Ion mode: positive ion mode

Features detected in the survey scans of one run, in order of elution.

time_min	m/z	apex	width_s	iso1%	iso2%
3.63	312.151	4.9e3	2	-	-
3.63	661.557	4.9e3	2	-	-
3.63	522.253	4.5e3	3	-	-
3.63	671.836	4.2e3	3	-	-
3.63	674.786	3.4e3	2	78	-
3.63	770.908	3.4e3	2	-	-
3.63	659.805	3.3e3	2	-	-
3.63	528.453	3.3e3	2	-	-
3.63	804.674	3.2e3	2	-	-
3.63	634.973	3.2e3	2	119	-
3.63	895.436	3.0e3	1	-	-
3.63	804.274	3.0e3	3	-	-
3.64	517.463	7.6e3	3	-	-
3.64	670.398	3.5e3	2	-	-
3.64	804.478	3.2e3	2	-	-
3.64	529.443	3.1e3	2	-	-
3.64	736.647	1.0e4	2	-	-
3.64	736.399	9.9e3	2	65	-
3.64	736.147	6.5e3	2	-	-
3.65	703.572	6.4e3	21	-	-
3.65	234.203	3.7e3	3	-	-
3.65	218.977	3.4e3	2	-	-
3.65	334.235	3.1e3	2	-	-
3.65	234.206	4.0e3	3	-	-
3.66	331.203	3.4e3	2	-	-
3.66	282.903	3.4e3	3	-	-
3.67	115.960	3.5e3	42	-	-
3.67	257.975	4.2e3	5	-	-
3.67	256.958	3.3e3	3	-	-
3.68	236.999	5.7e3	7	-	-
3.68	737.401	2.0e4	2	-	-
3.68	737.237	1.6e4	2	108	-
3.68	884.481	1.5e4	2	22	-
3.68	737.739	1.2e4	2	-	-
3.68	885.281	6.5e3	2	-	-
3.68	737.060	6.2e3	3	-	-
3.68	371.265	4.8e3	9	-	-
3.68	73.532	3.6e3	87	-	-
3.68	255.010	3.6e3	28	-	-
3.68	743.558	3.5e3	2	103	-
3.68	892.058	3.3e3	3	-	-
3.69	884.883	1.4e4	3	-	-
3.69	885.077	1.1e4	3	-	-
3.69	884.278	5.4e3	2	-	-
3.69	743.724	4.7e3	2	81	-
3.69	784.579	3.3e3	5	-	-
3.69	892.464	3.1e3	2	-	-
3.69	371.266	4.2e3	10	-	-
3.71	177.953	5.6e3	18	-	-
3.71	126.991	4.9e3	26	-	-
3.73	255.942	1.3e4	3	-	-
3.73	272.936	8.4e3	7	-	-
3.73	857.462	5.6e3	2	125	-
3.73	912.989	4.9e3	2	89	-
3.74	255.945	1.2e4	25	-	-
3.74	913.236	5.3e3	2	-	-
3.74	644.729	3.9e3	2	-	-
3.74	337.227	1.5e4	2	27	-
3.75	786.604	4.5e3	3	49	-
3.75	257.979	4.5e3	3	-	-
3.76	282.903	3.5e3	14	-	-
3.76	326.083	6.6e3	2	-	-
3.76	218.977	4.2e3	8	-	-
3.77	913.888	8.1e3	3	-	-
3.77	256.954	3.5e3	46	-	-
3.78	761.911	1.3e4	2	-	-
3.78	913.900	8.6e3	2	-	-
3.78	914.490	7.2e3	3	-	-
3.78	861.753	6.8e3	3	144	-
3.78	913.694	4.2e3	2	-	-
3.78	768.410	3.2e3	2	-	-
3.78	761.743	9.7e3	3	132	-
3.78	914.298	9.7e3	3	-	-
3.78	761.586	8.7e3	24	148	-
3.78	762.252	7.6e3	3	-	-
3.78	646.820	7.1e3	2	46	-
3.78	914.699	5.5e3	3	-	-
3.78	646.574	5.3e3	3	95	-
3.78	762.583	4.0e3	4	-	-
3.78	656.306	3.9e3	3	-	-
3.78	342.264	3.5e3	2	-	-
3.79	237.002	4.6e3	3	-	-
3.79	385.145	1.4e4	2	17	-
3.79	766.697	5.0e3	3	83	-
3.80	399.768	5.2e3	12	-	-
3.80	290.945	4.8e3	114	-	-
3.80	831.717	4.2e3	2	77	-
3.81	818.731	1.1e4	3	154	-
3.81	624.034	5.0e3	3	-	-
3.81	759.570	4.5e3	16	-	-
3.81	623.787	4.3e3	1	105	-
3.82	204.173	4.4e3	2	-	-
3.82	440.260	3.9e3	5	-	-
3.83	871.974	9.2e3	2	71	-
3.83	872.220	8.0e3	3	-	-
3.83	733.016	5.8e3	3	130	-
3.83	871.716	4.6e3	2	-	-
3.83	676.797	4.4e3	2	73	-
3.83	398.763	4.2e3	21	-	-
3.83	315.177	4.1e3	3	-	-
3.83	257.979	3.8e3	3	-	-
3.83	734.017	3.2e3	2	-	-
3.83	657.825	3.1e3	2	-	-
3.85	785.047	1.8e4	3	125	-
3.85	598.524	5.0e3	2	99	-
3.86	361.200	8.9e3	2	-	-
3.86	786.394	5.7e3	2	-	-
3.86	389.252	4.5e3	4	-	-
3.86	797.695	4.2e3	2	133	-
3.86	399.770	5.8e3	3	-	-
3.86	810.590	5.0e3	6	-	-
3.86	785.591	3.3e3	4	-	-
3.86	754.519	3.0e3	2	-	-
3.87	648.682	1.8e4	3	110	-
3.87	778.619	1.5e4	3	-	-
3.87	353.232	9.2e3	3	-	-
3.87	778.016	7.9e3	3	71	-
3.87	972.759	6.1e3	3	-	-
3.87	317.210	5.0e3	3	-	-
3.87	409.190	3.4e3	3	-	-
3.87	556.443	3.1e3	2	-	-
3.87	972.264	3.1e3	2	-	-
3.87	778.414	1.8e4	3	-	-
3.87	778.210	1.3e4	3	20	-
3.87	649.183	1.2e4	3	-	-
3.87	393.225	9.0e3	3	24	-
3.87	972.512	4.8e3	3	87	-
3.87	786.209	3.4e3	2	-	-
3.87	973.261	3.2e3	2	-	-
3.87	655.170	3.1e3	3	-	-
3.88	648.514	1.0e4	3	34	-
3.88	778.818	9.2e3	2	-	-
3.88	556.305	3.4e3	2	-	-
3.88	115.963	3.1e3	6	-	-
3.90	786.422	5.7e3	3	-	-
3.90	822.264	5.3e3	3	153	-
3.90	987.123	4.6e3	3	-	-
3.90	177.954	4.2e3	4	-	-
3.90	400.273	3.2e3	15	-	-
3.90	987.315	3.1e3	3	-	-
3.90	786.598	1.3e4	19	-	-
3.90	272.933	6.9e3	3	-	-
3.90	822.272	6.5e3	2	124	-
3.90	986.719	6.4e3	3	-	-
3.90	986.921	6.2e3	3	-	-
3.90	943.501	5.5e3	3	-	-
3.90	943.706	4.5e3	3	-	-
3.90	257.979	3.5e3	3	-	-
3.90	478.327	3.3e3	26	-	-
3.91	758.567	1.1e4	24	-	-
3.91	822.765	6.6e3	3	-	-
3.91	786.760	3.9e3	2	-	-
3.91	886.458	3.6e3	3	-	-
3.91	943.297	3.4e3	3	-	-
3.91	943.903	3.3e3	3	-	-
3.91	886.709	3.6e3	4	-	-
3.92	399.768	6.7e3	6	-	-
3.92	780.549	4.9e3	17	-	-
3.92	255.013	3.2e3	3	-	-
3.93	784.579	6.7e3	15	-	-
3.94	808.573	5.3e3	3	-	-
3.94	890.913	4.0e3	3	-	-
3.94	787.609	5.1e3	9	-	-
3.94	724.520	3.9e3	2	-	-
3.94	806.568	3.2e3	11	-	-
3.96	760.583	2.1e4	23	-	-
3.96	782.565	1.1e4	19	-	-
3.96	787.598	6.6e3	2	-	-
3.96	759.566	5.3e3	7	-	-
3.96	831.619	4.4e3	3	-	-
3.96	703.575	3.7e3	16	-	-
3.96	764.003	3.0e3	3	-	-
3.96	785.591	5.0e3	7	-	-
3.96	412.776	3.3e3	30	-	-
3.96	848.223	3.0e3	4	-	-
3.97	942.298	6.4e3	3	-	-
3.97	760.806	5.0e3	2	-	-
3.97	761.006	3.4e3	3	-	-
3.97	761.208	3.3e3	2	-	-
3.98	797.220	6.2e3	2	-	-
3.98	799.114	3.3e3	4	-	-
3.98	797.109	7.5e3	3	-	-
3.98	783.573	5.8e3	3	-	-
3.99	272.933	5.7e3	4	-	-
3.99	940.433	3.7e3	2	-	-
3.99	956.501	9.3e3	3	-	-
3.99	836.815	9.2e3	3	-	-
3.99	956.215	7.7e3	4	-	-
3.99	956.075	7.2e3	3	-	-
3.99	808.581	4.9e3	15	-	-
4.00	836.686	8.5e3	3	-	-
4.00	956.643	5.4e3	3	-	-
4.00	744.060	4.0e3	2	-	-
4.00	743.943	3.8e3	3	-	-
4.00	956.791	3.4e3	2	-	-
4.00	956.355	8.2e3	3	-	-
4.01	399.766	5.0e3	5	-	-
4.01	316.055	1.7e4	1	-	-
4.01	188.919	1.5e4	2	-	-
4.01	231.907	1.0e4	37	-	-
4.01	151.033	8.2e3	1	-	-
4.02	883.220	3.2e3	3	-	-
4.03	756.544	3.3e3	3	-	-
4.03	115.963	3.0e3	4	-	-
4.03	787.600	5.9e3	8	-	-
4.04	366.139	1.0e4	17	17	-
4.04	788.620	4.2e3	4	-	-
4.05	512.197	8.3e3	16	-	-
4.05	414.336	3.6e3	1	-	-
4.05	758.574	6.1e3	4	-	-
4.05	657.233	5.1e3	18	-	-
4.05	923.628	4.8e3	2	-	-
4.05	923.908	3.7e3	3	-	-
4.05	757.513	3.4e3	2	-	-
4.06	841.285	4.3e3	3	-	-
4.07	846.952	7.0e3	3	81	-
4.07	810.599	6.5e3	10	58	-
4.07	272.933	5.2e3	8	-	-
4.07	847.447	4.3e3	2	-	-
4.07	923.770	4.0e3	2	-	-
4.07	147.035	3.2e3	8	-	-
4.08	847.115	8.0e3	3	-	-
4.09	788.607	4.9e3	3	-	-
4.09	658.246	3.1e3	8	-	-
4.10	399.769	3.5e3	14	-	-
4.10	813.681	3.5e3	3	-	-
4.13	823.152	3.5e3	3	-	-
4.13	296.117	6.9e3	2	-	-
4.13	776.089	5.4e3	2	118	-
4.14	299.110	5.2e3	3	-	-
4.15	255.942	7.0e3	2	-	-
4.15	988.475	4.1e3	2	-	-
4.16	788.619	4.8e3	12	-	-
4.17	810.594	4.5e3	7	-	-
4.18	368.239	5.7e3	2	-	-
4.18	375.233	4.4e3	2	-	-
4.18	787.595	3.1e3	7	-	-
4.18	272.936	5.2e3	3	-	-
4.20	393.223	5.6e3	3	-	-
4.20	213.145	4.6e3	2	-	-
4.21	126.996	3.4e3	3	-	-
4.21	357.137	3.7e3	3	-	-
4.21	487.155	3.7e3	2	-	-
4.21	493.165	3.4e3	2	-	-
4.23	266.174	6.3e3	2	-	-
4.23	261.110	5.4e3	3	-	-
4.23	226.178	5.3e3	2	-	-
4.23	177.951	3.9e3	12	-	-
4.25	382.155	4.6e3	2	-	-
4.25	255.010	3.4e3	9	-	-
4.25	257.975	3.2e3	10	-	-
4.25	272.933	6.2e3	4	-	-
4.27	126.992	3.5e3	5	-	-
4.27	830.447	3.3e3	3	-	-
4.27	356.073	3.2e3	2	-	-
4.27	272.936	6.1e3	2	-	-
4.28	929.313	4.2e3	2	-	-
4.28	439.160	3.9e3	3	-	-
4.28	782.570	3.7e3	4	-	-
4.28	298.040	3.2e3	23	-	-
4.29	290.074	8.5e3	4	-	-
4.29	202.217	8.0e3	2	-	-
4.29	177.955	4.7e3	6	-	-
4.30	126.996	3.8e3	3	-	-
4.31	851.707	3.3e3	3	-	-
4.31	353.227	5.9e3	3	-	-
4.32	219.899	3.1e3	3	-	-
4.33	786.610	3.4e3	3	-	-
4.34	231.910	5.9e3	2	-	-
4.35	262.236	1.2e4	2	-	-
4.35	237.002	5.3e3	3	-	-
4.36	199.186	9.3e3	4	-	-
4.36	272.933	6.4e3	5	-	-
4.36	126.990	3.9e3	4	-	-
4.38	488.294	1.0e4	3	35	-
4.38	337.251	3.1e3	2	-	-
4.38	252.636	2.0e4	3	29	-
4.38	504.262	1.3e4	2	27	-
4.38	758.566	3.6e3	33	-	-
4.39	282.903	3.3e3	5	-	-
4.39	786.598	4.1e3	7	-	-
4.40	163.075	3.7e3	3	-	-
4.40	782.557	3.7e3	8	-	-
4.41	246.151	6.7e3	4	-	-
4.41	231.910	5.9e3	3	-	-
4.41	216.098	4.9e3	3	-	-
4.41	255.010	3.2e3	5	-	-
4.42	257.975	3.1e3	7	-	-
4.42	282.907	3.0e3	7	-	-
4.43	181.085	6.8e3	2	-	-
4.43	126.990	3.9e3	3	-	-
4.43	272.933	6.6e3	2	-	-
4.43	210.183	4.0e3	2	-	-
4.44	219.899	3.2e3	5	-	-
4.45	126.995	4.2e3	5	-	-
4.46	257.131	4.3e3	3	-	-
4.46	218.974	3.1e3	7	-	-
4.46	786.594	4.4e3	13	-	-
4.48	761.587	3.6e3	25	-	-
4.49	272.936	7.0e3	5	-	-
4.49	257.979	3.2e3	2	-	-
4.50	627.532	4.1e3	26	-	-
4.51	316.054	1.4e4	2	-	-
4.51	188.919	1.3e4	1	-	-
4.51	231.908	8.4e3	9	-	-
4.51	229.143	4.6e3	5	-	-
4.52	218.974	3.1e3	7	-	-
4.53	353.143	3.6e3	3	-	-
4.54	181.120	3.9e3	2	-	-
4.55	256.958	3.1e3	2	-	-
4.55	257.975	3.2e3	7	-	-
4.56	115.960	4.3e3	29	-	-
4.56	557.220	1.0e4	3	26	-
4.57	219.896	3.5e3	8	-	-
4.58	104.007	3.3e3	2	-	-
4.59	255.013	3.3e3	3	-	-
4.59	261.110	4.0e3	7	-	-
4.60	287.173	6.9e3	2	-	-
4.60	229.139	3.0e3	18	-	-
4.61	272.936	7.3e3	7	-	-
4.62	231.907	6.1e3	3	-	-
4.62	627.532	4.0e3	18	-	-
4.63	367.136	6.4e3	3	-	-
4.64	282.907	3.4e3	2	-	-
4.64	250.177	1.1e4	7	14	-
4.65	104.008	3.0e3	2	-	-
4.66	301.075	4.2e3	38	-	-
4.67	185.114	6.4e3	25	-	-
4.67	257.979	3.6e3	6	-	-
4.68	126.990	4.6e3	18	-	-
4.70	271.188	1.0e4	3	-	-
4.71	115.962	4.8e3	16	-	-
4.71	247.176	4.7e3	3	-	-
4.73	218.977	3.1e3	3	-	-
4.74	583.253	9.3e3	3	37	-
4.74	272.933	7.4e3	8	-	-
4.74	219.899	3.8e3	11	-	-
4.75	292.150	1.7e4	3	17	-
4.75	605.549	4.3e3	26	-	-
4.75	257.975	3.2e3	4	-	-
4.76	165.046	6.8e3	97	-	-
4.76	236.999	6.3e3	61	-	-
4.76	282.903	3.4e3	18	-	-
4.77	255.010	3.8e3	51	-	-
4.77	156.041	9.7e3	263	-	-
4.78	359.289	4.9e3	2	-	-
4.78	126.996	4.5e3	2	-	-
4.78	206.190	3.5e3	3	-	-
4.82	255.945	1.1e4	46	-	-
4.82	231.904	6.4e3	3	-	-
4.82	147.035	4.5e3	79	-	-
4.82	229.139	3.1e3	12	-	-
4.83	349.245	5.2e3	3	31	-
4.83	353.154	6.2e3	3	-	-
4.84	633.252	4.9e3	3	36	-
4.85	218.151	5.8e3	54	-	-
4.85	177.949	4.5e3	3	-	-
4.86	256.954	3.4e3	19	-	-
4.86	309.130	1.3e4	3	-	-
4.86	219.899	3.5e3	15	-	-
4.87	365.274	4.2e3	2	-	-
4.89	350.139	3.6e3	3	-	-
4.90	126.991	4.7e3	12	-	-
4.91	414.298	1.2e4	3	29	-
4.91	255.942	1.1e4	4	-	-
4.91	208.943	6.5e3	177	-	-
4.92	491.235	3.4e3	2	-	-
4.93	288.291	4.5e3	4	-	-
4.93	318.301	3.0e3	2	-	-
4.95	96.961	3.0e3	97	-	-
4.96	336.572	7.8e3	4	42	-
4.96	237.002	5.2e3	3	-	-
4.97	700.127	1.5e4	3	38	-
4.97	684.161	1.4e4	3	35	11
4.97	348.079	9.6e3	4	44	-
4.97	616.624	8.8e3	2	-	-
4.97	557.162	5.2e3	3	35	-
4.97	656.166	4.2e3	4	40	-
4.97	344.217	3.1e3	3	-	-
4.97	357.084	9.8e3	4	43	-
4.98	672.130	3.1e3	4	41	-
4.98	385.306	5.4e3	3	-	-
4.98	257.975	3.2e3	2	-	-
4.99	245.077	5.4e3	3	-	-
5.00	236.999	5.6e3	25	-	-
5.01	198.939	1.5e4	4	-	-
5.01	318.879	1.4e4	1	-	-
5.01	188.917	1.2e4	1	-	-
5.01	280.097	1.0e4	3	-	-
5.01	231.908	8.8e3	11	-	-
5.01	100.111	4.1e3	1	-	-
5.01	77.037	3.8e3	2	-	-
5.02	272.933	8.2e3	31	-	-
5.02	239.966	7.9e3	230	22	-
5.02	126.102	3.1e3	111	-	-
5.03	272.257	7.1e3	3	-	-
5.03	254.246	4.8e3	3	-	-
5.05	56.966	3.0e3	43	-	-
5.06	627.530	4.1e3	4	-	-
5.06	257.979	3.1e3	5	-	-
